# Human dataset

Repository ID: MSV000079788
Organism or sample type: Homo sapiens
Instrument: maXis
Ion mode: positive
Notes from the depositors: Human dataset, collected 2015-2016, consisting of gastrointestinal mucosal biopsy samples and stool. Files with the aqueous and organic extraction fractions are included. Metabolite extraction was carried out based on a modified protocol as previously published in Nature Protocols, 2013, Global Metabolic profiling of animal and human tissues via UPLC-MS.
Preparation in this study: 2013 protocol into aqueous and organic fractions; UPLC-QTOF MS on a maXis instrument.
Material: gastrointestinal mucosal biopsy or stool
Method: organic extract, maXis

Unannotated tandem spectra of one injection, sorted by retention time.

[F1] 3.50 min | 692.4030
strong (>30%): 124.078 133.083 177.108 602.012 102.064
medium (5-30%): 155.097 146.091 232.121 188.099 648.985 539.992 351.209 221.141 352.170 218.095 270.109 372.015 370.406 444.900 192.084 341.179 408.191 320.678 387.865 622.019 404.952 521.188 197.103

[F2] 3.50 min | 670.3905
strong (>30%): 133.083 124.077 144.076 177.109 166.087
medium (5-30%): 102.065 232.125 188.103 204.065 284.132 254.136 234.068 262.116 375.194 210.112 247.906 362.184 623.017 138.027 221.134 613.329 235.783 200.078 511.109 369.182 248.091 419.222 198.064

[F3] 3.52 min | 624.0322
strong (>30%): 622.028
medium (5-30%): 540.004
weak (<5%): 477.987 558.013 393.969 475.991 455.986 331.952

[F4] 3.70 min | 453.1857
strong (>30%): 453.185
medium (5-30%): 319.119 303.118 227.057 181.081 308.157 306.157 237.144 335.225 394.254 136.125 359.280 431.521 139.070 123.077 223.092 355.181 207.100 133.062 194.087 288.062 165.124 193.081 311.158 161.017 221.009 266.054 309.119

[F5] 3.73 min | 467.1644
strong (>30%): 467.164
medium (5-30%): 223.091 237.080 125.134 258.109 247.087 315.038 333.099 125.105 115.074 205.086 273.100 329.193 384.187 102.058 169.058 250.083 301.149 465.217 251.109 381.147 178.884 226.156 248.154 297.092 175.028 305.174 126.040

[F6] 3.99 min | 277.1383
strong (>30%): 277.136
medium (5-30%): 123.079 138.977 247.080 225.036 218.147 191.084 218.120 149.064 187.072 99.986 195.139 249.120 133.068 183.080 228.904 114.949 149.020 204.103 215.037
weak (<5%): 107.061 192.113 105.068 267.123 251.132 145.050 230.105 236.142

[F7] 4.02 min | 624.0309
strong (>30%): 622.029
medium (5-30%): 540.004
weak (<5%): 477.987 558.015 475.992 393.968 455.986 415.971 624.032

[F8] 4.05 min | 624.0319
strong (>30%): 622.029
medium (5-30%): 540.005 477.988
weak (<5%): 558.014 393.969 475.991 624.031 455.985 413.975 415.970 331.952

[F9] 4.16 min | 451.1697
strong (>30%): 451.171 133.062
medium (5-30%): 134.069 119.083 314.209 295.192 213.109 274.129 225.047 113.061 238.054 190.081 114.093 177.110 297.140 121.106 93.968 346.347 112.996 158.998 132.962 275.161 318.923 195.099 140.999 311.190 369.074 227.210

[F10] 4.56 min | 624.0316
strong (>30%): 622.029
medium (5-30%): 540.004
weak (<5%): 477.988 558.013 475.991 393.968 624.031 455.985

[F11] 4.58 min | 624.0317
strong (>30%): 622.028
medium (5-30%): 540.004 477.987
weak (<5%): 558.014 475.991 393.969 455.986 415.971 624.031

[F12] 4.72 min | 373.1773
strong (>30%): 175.014 317.111
medium (5-30%): 261.047 233.107 215.087 285.991 309.957 231.074 251.115 147.118 329.954 147.024 161.164 197.090 305.108 297.989 169.066 327.000 273.136 196.900 279.985 203.149 229.101 264.885 298.990 144.041 155.016 243.040

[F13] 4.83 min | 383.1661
strong (>30%): 175.015 331.128
medium (5-30%): 275.066 231.075 227.046
weak (<5%): 147.115 123.114 101.059 154.127 158.060 176.028 181.129 288.109 140.997 158.928 250.986 121.107 123.006 226.046 107.050 223.026 332.130 121.063 147.079 169.092 193.029 243.931 151.015

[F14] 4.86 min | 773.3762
strong (>30%): 331.130 387.191
medium (5-30%): 388.195 332.132 175.014 231.076
weak (<5%): 275.066 333.136 389.196

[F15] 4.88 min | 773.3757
strong (>30%): 331.128 387.190
medium (5-30%): 175.014 453.184 388.197 332.137 437.192 231.076 275.067 454.193 349.112 656.284 312.917 250.080 622.010 219.107 286.075 375.225 504.340 166.086 400.089
weak (<5%): 362.259 389.234 594.174 222.922 259.746 336.208 406.159

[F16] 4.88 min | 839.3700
strong (>30%): 453.184
medium (5-30%): 437.190 454.187 455.191 453.247 407.202 425.144 454.279 409.167 438.187 219.215 421.260 115.112 390.105 488.195
weak (<5%): 262.876 435.370 119.084 368.089 453.280 223.792 92.061 303.052 422.278 425.267 406.143 147.065 313.287

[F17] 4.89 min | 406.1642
strong (>30%): 331.129 175.014 275.070 332.129
medium (5-30%): 227.044 176.019 184.073 231.081 291.072 341.228 132.996 303.163 237.082 387.189 115.954 404.131 331.183 188.921 309.107 341.984 313.107 321.214 186.935 313.948 148.992 168.041 145.040 195.052

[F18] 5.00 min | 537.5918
strong (>30%): 119.084 169.048 154.998 98.976 140.983 184.071 437.197 358.049 102.974 302.101 128.066 301.694 196.117 220.070 242.080 416.313 116.988 133.088 193.083 157.099 166.040 136.994 167.007 359.174 203.023 247.065 120.098 123.112

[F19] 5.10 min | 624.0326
strong (>30%): 622.028
medium (5-30%): 540.004
weak (<5%): 477.986 558.013 475.991 393.969 455.986 624.032 331.951

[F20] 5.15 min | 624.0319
strong (>30%): 622.028
medium (5-30%): 540.004 477.988
weak (<5%): 558.015 393.969 475.991 624.031 455.985

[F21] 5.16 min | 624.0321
strong (>30%): 622.028
medium (5-30%): 540.004 477.987
weak (<5%): 558.013 475.993 393.969 455.984 624.032 331.952 415.970

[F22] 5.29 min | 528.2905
strong (>30%): 229.142 155.105
medium (5-30%): 109.102 171.100 180.137 352.149 211.130 157.085 230.145 129.055 197.043 143.070 334.140 116.046 198.147 266.152 278.111 130.060 185.114 196.131 200.141 353.157 245.136 119.084 142.025 387.274 370.159 181.142

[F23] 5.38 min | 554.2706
strong (>30%): 157.048 213.110 268.165 267.157
medium (5-30%): 313.163 140.067 201.106 214.112 148.125 376.180 225.107 420.170 298.170 158.055 172.072 297.166 144.041 122.137 352.037 199.092 183.062 184.073 329.344 195.135 433.861 223.094 133.065 386.111

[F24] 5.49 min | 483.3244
strong (>30%): 184.072
medium (5-30%): 104.106 185.076 124.999 339.278 299.258 258.110 483.323 311.255
weak (<5%): 166.062 340.276 464.314 338.274 59.062 95.088 405.242 300.255 105.109 337.271 295.019 465.320

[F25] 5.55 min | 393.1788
strong (>30%): 393.178
medium (5-30%): 184.071 149.022 279.187 135.141 137.050 154.941 194.991 286.189 58.890 125.000 214.156 241.121 343.190 263.163 391.173 298.986 165.088 209.082 136.928 156.977 363.178 110.070 177.125 235.042 328.191 269.981 290.987

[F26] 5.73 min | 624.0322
strong (>30%): 622.029
medium (5-30%): 540.004
weak (<5%): 477.987 558.014 393.969 475.992 624.031 455.987 413.975

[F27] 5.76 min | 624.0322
strong (>30%): 622.028
medium (5-30%): 540.005
weak (<5%): 477.987 558.014 475.992 393.969 455.986 624.031 413.975 415.970

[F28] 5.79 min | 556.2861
strong (>30%): 257.137
medium (5-30%): 157.049 380.145 109.100 140.067 185.076 142.026 213.110 227.127 258.143 361.278 144.039 184.073 285.166 141.074 151.815 180.137 415.268 464.338 253.142 171.065 410.743 123.121 140.002 302.164 415.871 429.681 183.015

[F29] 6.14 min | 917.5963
strong (>30%): 339.288 480.306 438.296
medium (5-30%): 340.292 462.296 481.310 266.283 439.299 419.254 420.285 284.293 308.293 463.297 155.010 267.288 198.049 216.062
weak (<5%): 265.250 421.287 482.314 364.258 440.298 464.303 395.251 480.403 341.292

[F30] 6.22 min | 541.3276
strong (>30%): 485.261 104.106
medium (5-30%): 146.981 339.289 486.266 184.073
weak (<5%): 504.340 475.209 441.236 321.205 340.292 180.955 445.268 501.236 164.989 254.991 247.242 445.208 107.083 459.223

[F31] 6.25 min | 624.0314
strong (>30%): 622.028
medium (5-30%): 540.004
weak (<5%): 558.015 477.987 393.969 475.992 455.985 624.031 331.951 415.972 413.975

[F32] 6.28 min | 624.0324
strong (>30%): 622.029
medium (5-30%): 540.004
weak (<5%): 477.988 558.015 393.969 475.993 455.985 624.031 413.976

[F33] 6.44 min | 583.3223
strong (>30%): 155.009 184.073
medium (5-30%): 341.303 98.985 558.014 348.121 267.266 157.007 156.012 279.121 243.021 265.143 263.111 181.022 374.128 317.063 334.090 217.163 339.287 123.118 166.084 415.239 446.993 552.787 126.085 163.016 268.990 110.107

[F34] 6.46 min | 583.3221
strong (>30%): 155.009 184.071 341.303 558.019
medium (5-30%): 246.087 342.306 317.056 98.984 267.269 156.025 127.042 429.257 267.157 201.072 355.207 515.236 87.980 162.948 85.112 131.096 435.224 168.978 294.238 147.101 266.933 267.928 179.078 243.032

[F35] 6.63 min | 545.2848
strong (>30%): 461.259 341.303 184.072 207.997
medium (5-30%): 477.223 195.002 342.301 495.232 443.251 282.031 176.993 120.966 462.267 189.986 534.250 313.274 155.008 444.140 192.952 530.271 459.223 214.957 434.395 161.993 542.360 195.994 233.971 431.191

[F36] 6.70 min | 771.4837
strong (>30%): 771.483
medium (5-30%): 184.074
weak (<5%): 768.548 341.300 504.304 296.168 557.203 248.206 463.854 112.121 194.994 154.907 155.075 221.221 478.320 134.089 119.044 300.070 235.140 57.080 131.071 417.137 244.951 490.323 375.213 377.260 419.183 430.093

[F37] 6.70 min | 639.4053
strong (>30%): 639.405
medium (5-30%): 184.072
weak (<5%): 214.110 200.096 186.086 195.032 126.052 287.143 553.295 136.975 455.331 464.222 446.287 622.020 136.095 191.135 248.978 271.150 347.169 375.248 140.061 171.067 205.083 341.301 111.031 133.084 156.079 328.188

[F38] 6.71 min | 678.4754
strong (>30%): 184.072 247.204 133.085 177.110 291.229 292.236 165.089 335.254
medium (5-30%): 147.080 248.211 175.097 221.138 678.472 662.468 341.306 209.113 121.064 273.244 363.872 273.217 154.094 289.088 355.181 661.446 185.069 339.284 217.125 283.173

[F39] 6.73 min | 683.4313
strong (>30%): 683.431
medium (5-30%): 184.072
weak (<5%): 622.029 597.320 133.084 292.234 344.957 419.230 133.065 409.725 248.210 420.933 451.332 147.077 475.152 155.073 482.251 574.737 142.061 327.370 647.732 164.109 450.433 511.962 230.114 463.253 168.070 247.037

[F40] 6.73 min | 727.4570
strong (>30%): 727.457
medium (5-30%): 184.072
weak (<5%): 341.299 435.194 506.388 247.214 133.084 375.188 463.255 295.956 724.790 180.947 490.821 419.804 437.194 166.099 383.231 495.672 710.943 233.172 129.105 535.097 480.269 466.238 605.532 135.076 421.668 462.229

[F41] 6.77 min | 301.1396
strong (>30%): 136.930 154.939 210.968
medium (5-30%): 192.956 228.976 190.961 153.003 143.088 118.921 149.128 172.954 211.969 109.100 174.981 145.101 119.007 212.980 100.953 162.948 149.104 282.316 214.960 289.163 168.957 181.081
weak (<5%): 174.928 189.011 197.126

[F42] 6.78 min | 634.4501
strong (>30%): 291.229 247.203 133.086 184.073 165.089 617.423 292.230 177.111
medium (5-30%): 121.063 634.450 618.425 335.259 147.079 301.137 335.123 149.094 191.104 148.084 491.284 309.193 248.208 553.311 477.228 347.061 163.111 492.290 341.296 619.427

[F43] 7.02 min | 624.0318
strong (>30%): 622.028
medium (5-30%): 540.004 477.987
weak (<5%): 558.015 393.969 475.992 455.985 415.970 413.975 541.006 624.031

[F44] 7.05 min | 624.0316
strong (>30%): 622.028
medium (5-30%): 540.004
weak (<5%): 477.987 558.014 393.969 475.991 624.029 455.985

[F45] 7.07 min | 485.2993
strong (>30%): 445.265 176.990
medium (5-30%): 136.931 341.305 427.255 277.082 446.275 112.996 268.986 342.304 228.975 270.928 192.954 123.081 163.118 184.070 145.997 151.018 176.961 210.972 479.247 96.078 233.081 313.122 348.900 181.046 339.156 451.226

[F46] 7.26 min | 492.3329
strong (>30%): 320.323 321.327 338.334
medium (5-30%): 492.326 339.337 155.005 337.187 474.318 355.241 355.211 332.141 142.021 418.294 250.247 222.220 419.289 463.207
weak (<5%): 98.100 351.322 339.201 326.153 184.076 323.073 173.016 137.131 161.148 474.369 146.140

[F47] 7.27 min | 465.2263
strong (>30%): 465.227
medium (5-30%): 294.307 409.165 295.310 309.115 410.168 463.291
weak (<5%): 353.103 355.205 155.006 154.941 177.088 175.143 463.206 345.206 339.278 231.069 116.956 425.200 137.135 202.938 210.189 269.944 267.048 325.260 203.004 405.293 146.070

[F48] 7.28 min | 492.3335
strong (>30%): 320.324 321.327 338.328 155.005
medium (5-30%): 492.335 337.197 418.295 475.318 322.323 321.235 339.335 323.130 173.015 136.926 98.981 145.998 302.742 340.340 194.180 208.076 122.093 447.216 142.021 176.014 109.064 137.091 192.949 334.237

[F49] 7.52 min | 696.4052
strong (>30%): 511.395 512.400
medium (5-30%): 184.072 227.124 321.236 258.130 125.092 171.100 245.137 341.306 485.156 229.128 267.271 145.116 249.255 682.974 249.150 177.133 107.087 123.085 355.237 113.099 217.799 263.128 308.946 357.233 153.084 143.112

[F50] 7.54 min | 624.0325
strong (>30%): 622.028
medium (5-30%): 540.005 477.987
weak (<5%): 558.015 393.969 455.985 475.992 413.974

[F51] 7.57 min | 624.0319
strong (>30%): 622.028
medium (5-30%): 540.005 477.987
weak (<5%): 558.015 393.969 475.991 455.986 413.975 624.031 415.971
